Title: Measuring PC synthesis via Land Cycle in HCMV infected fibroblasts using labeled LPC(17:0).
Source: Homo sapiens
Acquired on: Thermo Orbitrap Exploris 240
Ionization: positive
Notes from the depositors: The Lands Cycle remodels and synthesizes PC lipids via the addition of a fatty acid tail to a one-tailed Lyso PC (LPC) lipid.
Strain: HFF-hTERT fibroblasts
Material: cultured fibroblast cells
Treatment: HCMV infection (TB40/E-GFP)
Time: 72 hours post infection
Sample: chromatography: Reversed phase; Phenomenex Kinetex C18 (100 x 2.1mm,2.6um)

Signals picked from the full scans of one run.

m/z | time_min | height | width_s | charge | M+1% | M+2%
392.2878 | 7.95 | 6.8e5 | 860 | - | - | -
1387.8710 | 7.95 | 5.4e5 | 7 | 1 | 88 | -
1365.8961 | 7.95 | 4.7e5 | 6 | - | - | -
888.6477 | 7.95 | 4.7e5 | 11 | - | - | -
830.6472 | 7.96 | 7.6e5 | 6 | 1 | 63 | 94
1293.8776 | 7.96 | 7.2e5 | 5 | 1 | 70 | -
1542.1427 | 7.96 | 7.1e5 | 5 | 1 | 58 | 25
818.6015 | 7.96 | 6.3e5 | 5 | - | - | -
784.5244 | 7.96 | 4.1e5 | 5 | - | - | -
830.5220 | 7.96 | 3.2e5 | 5 | - | - | -
419.3155 | 7.96 | 3.2e5 | 15 | - | - | -
744.5581 | 7.96 | 2.6e5 | 4 | - | - | -
1556.1605 | 7.97 | 9.1e5 | 3 | 1 | 96 | -
642.6021 | 7.97 | 8.8e5 | 4 | 1 | 35 | -
523.4717 | 7.97 | 8.5e5 | 6 | 1 | 34 | -
338.3417 | 7.97 | 5.8e5 | 21 | - | - | -
563.4646 | 7.97 | 5.6e5 | 4 | - | - | -
1525.1329 | 7.97 | 4.1e5 | 5 | - | - | -
733.5936 | 7.97 | 3.6e5 | 7 | - | - | -
791.5357 | 7.97 | 3.6e5 | 6 | - | - | -
1580.1568 | 7.97 | 3.2e5 | 4 | 1 | 89 | -
536.1654 | 7.97 | 3.1e5 | 25 | - | - | -
502.4101 | 7.97 | 2.2e5 | 7 | - | - | -
1170.7846 | 7.98 | 4.3e5 | 3 | - | - | -
1148.8022 | 7.98 | 4.2e5 | 4 | 1 | 75 | -
1584.1916 | 7.98 | 4.1e5 | 4 | - | - | -
889.6492 | 7.98 | 2.8e5 | 13 | - | - | -
800.5564 | 7.99 | 8.4e5 | 5 | - | - | -
826.5737 | 7.99 | 7.7e5 | 7 | - | - | -
594.5817 | 7.99 | 7.7e5 | 6 | 1 | 41 | -
784.6205 | 7.99 | 5.9e5 | 10 | 1 | 47 | -
1073.8544 | 7.99 | 4.3e5 | 4 | - | - | -
624.6401 | 7.99 | 2.7e5 | 2 | - | - | -
572.4884 | 7.99 | 2.3e5 | 5 | - | - | -
818.5656 | 8.00 | 7.4e5 | 6 | 1 | 58 | -
523.5194 | 8.00 | 4.9e5 | 4 | - | - | -
872.5681 | 8.00 | 3.8e5 | 7 | - | - | -
831.6948 | 8.00 | 3.8e5 | 8 | - | - | -
822.1251 | 8.00 | 2.4e5 | 7 | - | - | -
861.6169 | 8.01 | 3.4e5 | 7 | - | - | -
946.5735 | 8.01 | 2.3e5 | 11 | - | - | -
812.5435 | 8.02 | 7.8e5 | 19 | - | - | -
800.1077 | 8.02 | 7.5e5 | 7 | 1 | 20 | -
801.5605 | 8.02 | 4.5e5 | 3 | - | - | -
868.5563 | 8.02 | 4.2e5 | 9 | - | - | -
827.5761 | 8.02 | 4.0e5 | 11 | 1 | 82 | -
818.5929 | 8.03 | 3.6e5 | 7 | - | - | -
866.5878 | 8.03 | 2.9e5 | 7 | - | - | -
601.5226 | 8.03 | 2.0e5 | 6 | - | - | -
895.5767 | 8.04 | 6.5e5 | 9 | 1 | 48 | -
520.4357 | 8.04 | 2.4e5 | 4 | - | - | -
875.5792 | 8.04 | 1.5e5 | 3 | - | - | -
873.7041 | 8.04 | 1.3e5 | 9 | - | - | -
806.5673 | 8.05 | 8.4e5 | 5 | 1 | 41 | -
532.4392 | 8.06 | 2.7e5 | 4 | - | - | -
940.5568 | 8.06 | 1.8e5 | 9 | - | - | -
600.5196 | 8.07 | 4.6e5 | 4 | - | - | -
774.6576 | 8.07 | 4.4e5 | 9 | - | - | -
634.5405 | 8.07 | 3.9e5 | 6 | - | - | -
813.5469 | 8.07 | 3.6e5 | 15 | - | - | -
672.6036 | 8.07 | 3.6e5 | 9 | - | - | -
838.5593 | 8.07 | 3.3e5 | 4 | - | - | -
616.5354 | 8.07 | 2.9e5 | 3 | - | - | -
718.6348 | 8.07 | 2.4e5 | 6 | 1 | 68 | -
589.5663 | 8.07 | 2.2e5 | 6 | - | - | -
743.5771 | 8.07 | 2.2e5 | 12 | - | - | -
562.4100 | 8.07 | 2.1e5 | 9 | - | - | -
466.2586 | 8.07 | 2.1e5 | 28 | - | - | -
639.4963 | 8.07 | 1.9e5 | 4 | - | - | -
515.4125 | 8.07 | 1.9e5 | 2 | - | - | -
703.5484 | 8.07 | 1.6e5 | 4 | - | - | -
805.5940 | 8.07 | 1.5e5 | 10 | - | - | -
1542.1857 | 8.07 | 1.4e5 | 5 | - | - | -
947.5833 | 8.07 | 1.4e5 | 4 | - | - | -
760.6197 | 8.08 | 9.0e5 | 17 | - | - | -
823.6040 | 8.08 | 4.9e5 | 13 | 2 | 60 | -
904.6000 | 8.08 | 4.0e5 | 10 | - | - | -
792.5638 | 8.08 | 3.7e5 | 4 | - | - | -
834.5249 | 8.08 | 2.8e5 | 9 | - | - | -
816.5483 | 8.08 | 2.7e5 | 8 | - | - | -
832.5824 | 8.08 | 2.2e5 | 4 | - | - | -
631.5667 | 8.08 | 1.8e5 | 4 | - | - | -
736.5750 | 8.08 | 1.2e5 | 7 | - | - | -
419.2426 | 8.08 | 1.1e5 | 6 | - | - | -
542.4263 | 8.08 | 1.0e5 | 9 | - | - | -
795.5707 | 8.09 | 9.2e5 | 10 | - | - | -
821.6513 | 8.09 | 8.8e5 | 8 | 1 | 33 | -
798.5382 | 8.09 | 3.9e5 | 10 | 1 | 69 | -
712.6260 | 8.09 | 2.3e5 | 2 | - | - | -
311.2581 | 8.09 | 2.2e5 | 8 | - | - | -
814.0737 | 8.09 | 1.9e5 | 5 | - | - | -
504.3093 | 8.09 | 1.5e5 | 4 | - | - | -
834.2397 | 8.09 | 1.4e5 | 7 | - | - | -
766.6558 | 8.10 | 4.5e5 | 4 | 1 | 56 | -
654.6034 | 8.10 | 3.0e5 | 4 | - | - | -
483.2717 | 8.10 | 1.6e5 | 12 | - | - | -
502.2927 | 8.10 | 1.4e5 | 7 | - | - | -
763.6310 | 8.10 | 1.3e5 | 4 | - | - | -
489.4154 | 8.10 | 1.0e5 | 6 | - | - | -
921.5907 | 8.11 | 1.1e5 | 9 | - | - | -
586.4519 | 8.11 | 9.6e4 | 4 | - | - | -
761.6229 | 8.12 | 5.1e5 | 15 | - | - | -
268.2999 | 8.12 | 4.6e5 | 4 | - | - | -
582.5817 | 8.12 | 1.2e5 | 2 | - | - | -
685.6158 | 8.12 | 1.2e5 | 5 | - | - | -
620.4943 | 8.12 | 1.1e5 | 3 | - | - | -
822.6348 | 8.13 | 7.2e5 | 24 | 1 | 53 | -
704.5577 | 8.13 | 3.9e5 | 8 | 1 | 61 | -
339.2894 | 8.13 | 2.1e5 | 16 | - | - | -
726.5414 | 8.13 | 2.0e5 | 8 | - | - | -
996.7316 | 8.13 | 2.0e5 | 4 | - | - | -
975.7531 | 8.13 | 1.9e5 | 4 | - | - | -
839.5642 | 8.13 | 1.5e5 | 3 | - | - | -
894.5730 | 8.13 | 1.3e5 | 6 | - | - | -
618.5827 | 8.13 | 1.3e5 | 2 | - | - | -
419.2623 | 8.13 | 1.2e5 | 7 | - | - | -
1202.7928 | 8.14 | 4.2e5 | 4 | 1 | 61 | 43
960.7336 | 8.14 | 3.9e5 | 4 | 1 | 63 | -
313.2738 | 8.14 | 2.7e5 | 8 | - | - | -
982.7168 | 8.14 | 2.4e5 | 4 | 1 | 84 | -
905.6039 | 8.14 | 2.1e5 | 12 | - | - | -
568.3630 | 8.14 | 1.9e5 | 10 | - | - | -
862.5711 | 8.14 | 1.6e5 | 3 | - | - | -
1228.7853 | 8.14 | 1.5e5 | 2 | - | - | -
792.5939 | 8.14 | 1.3e5 | 5 | - | - | -
616.4625 | 8.14 | 1.0e5 | 6 | - | - | -
1153.8294 | 8.15 | 5.4e5 | 4 | 1 | 60 | -
1237.9210 | 8.15 | 2.7e5 | 4 | 1 | 48 | -
706.5738 | 8.15 | 2.1e5 | 5 | 1 | 72 | -
480.3086 | 8.15 | 1.8e5 | 7 | - | - | -
1226.7713 | 8.15 | 1.4e5 | 2 | - | - | -
1183.7860 | 8.15 | 1.2e5 | 3 | - | - | -
393.2911 | 8.15 | 9.0e4 | 7 | - | - | -
494.4107 | 8.16 | 1.2e5 | 4 | - | - | -
804.5893 | 8.17 | 3.2e5 | 6 | - | - | -
1220.7562 | 8.17 | 1.8e5 | 3 | - | - | -
505.4725 | 8.18 | 1.6e5 | 13 | - | - | -
1008.7310 | 8.18 | 1.5e5 | 4 | - | - | -
613.1820 | 8.18 | 1.3e5 | 6 | - | - | -
1184.7937 | 8.19 | 7.6e5 | 7 | 1 | 81 | -
581.5610 | 8.19 | 2.4e5 | 4 | - | - | -
986.7497 | 8.19 | 2.1e5 | 5 | - | - | -
918.7097 | 8.19 | 1.9e5 | 6 | - | - | -
1061.6239 | 8.19 | 1.9e5 | 5 | - | - | -
1325.8985 | 8.19 | 1.6e5 | 3 | - | - | -
701.4095 | 8.20 | 9.2e5 | 4 | 1 | 45 | -
660.5920 | 8.20 | 5.2e5 | 6 | 1 | 54 | -
694.4964 | 8.20 | 4.8e5 | 5 | 1 | 46 | -
779.5937 | 8.20 | 3.1e5 | 2 | - | - | -
753.4238 | 8.20 | 2.3e5 | 3 | - | - | -
754.4260 | 8.20 | 1.9e5 | 2 | - | - | -
1070.7575 | 8.20 | 1.8e5 | 6 | - | - | -
888.5878 | 8.20 | 1.5e5 | 5 | - | - | -
824.5530 | 8.20 | 1.4e5 | 8 | - | - | -
531.4615 | 8.20 | 1.4e5 | 9 | - | - | -
551.3292 | 8.20 | 1.2e5 | 4 | - | - | -
355.0700 | 8.20 | 1.2e5 | 7 | - | - | -
700.2531 | 8.20 | 9.4e4 | 9 | - | - | -
1413.0046 | 8.21 | 9.3e5 | 4 | 1 | 93 | 60
762.5586 | 8.21 | 7.2e5 | 4 | 1 | 56 | -
1229.0152 | 8.21 | 6.3e5 | 3 | - | - | -
774.5389 | 8.21 | 5.6e5 | 6 | 1 | 46 | -
616.4992 | 8.21 | 2.7e5 | 8 | - | - | -
1384.9751 | 8.21 | 2.6e5 | 2 | - | - | -
682.6824 | 8.21 | 2.2e5 | 4 | - | - | -
576.5061 | 8.21 | 1.9e5 | 9 | - | - | -
919.7119 | 8.21 | 1.9e5 | 4 | - | - | -
537.4870 | 8.21 | 1.9e5 | 4 | - | - | -
572.5247 | 8.21 | 1.7e5 | 5 | - | - | -
577.4805 | 8.21 | 1.7e5 | 5 | - | - | -
1469.0945 | 8.22 | 5.9e5 | 3 | 1 | 75 | -
560.4793 | 8.22 | 1.3e5 | 19 | - | - | -
587.5490 | 8.23 | 4.1e5 | 3 | 1 | 58 | 68
593.5976 | 8.23 | 3.3e5 | 6 | - | - | -
604.6031 | 8.23 | 2.2e5 | 4 | - | - | -
874.6359 | 8.23 | 2.1e5 | 4 | - | - | -
594.6017 | 8.23 | 2.1e5 | 6 | - | - | -
699.2560 | 8.23 | 1.9e5 | 28 | - | - | -
838.5586 | 8.23 | 1.8e5 | 15 | - | - | -
299.0617 | 8.23 | 8.5e4 | 14 | - | - | -
766.6553 | 8.24 | 8.6e5 | 4 | 1 | 45 | -
694.6340 | 8.24 | 8.5e5 | 8 | 1 | 66 | -
1228.0128 | 8.24 | 8.1e5 | 4 | - | - | -
825.6850 | 8.24 | 7.8e5 | 9 | 1 | 62 | 15
885.7864 | 8.24 | 7.3e5 | 5 | 1 | 61 | -
615.4962 | 8.24 | 6.4e5 | 7 | - | - | -
611.5437 | 8.24 | 5.9e5 | 7 | - | - | -
624.6403 | 8.24 | 4.9e5 | 3 | - | - | -
575.5033 | 8.24 | 3.9e5 | 9 | - | - | -
762.5287 | 8.24 | 3.9e5 | 19 | 1 | 40 | -
733.5890 | 8.24 | 3.1e5 | 6 | - | - | -
634.5410 | 8.24 | 2.9e5 | 4 | - | - | -
656.6180 | 8.24 | 2.8e5 | 9 | - | - | -
235.1693 | 8.24 | 2.7e5 | 36 | - | - | -
771.6370 | 8.24 | 2.6e5 | 5 | - | - | -
502.4104 | 8.24 | 2.2e5 | 6 | - | - | -
638.6561 | 8.24 | 2.1e5 | 4 | - | - | -
1495.1117 | 8.24 | 2.1e5 | 3 | - | - | -
528.4104 | 8.24 | 1.9e5 | 13 | - | - | -
745.5590 | 8.24 | 1.6e5 | 4 | - | - | -
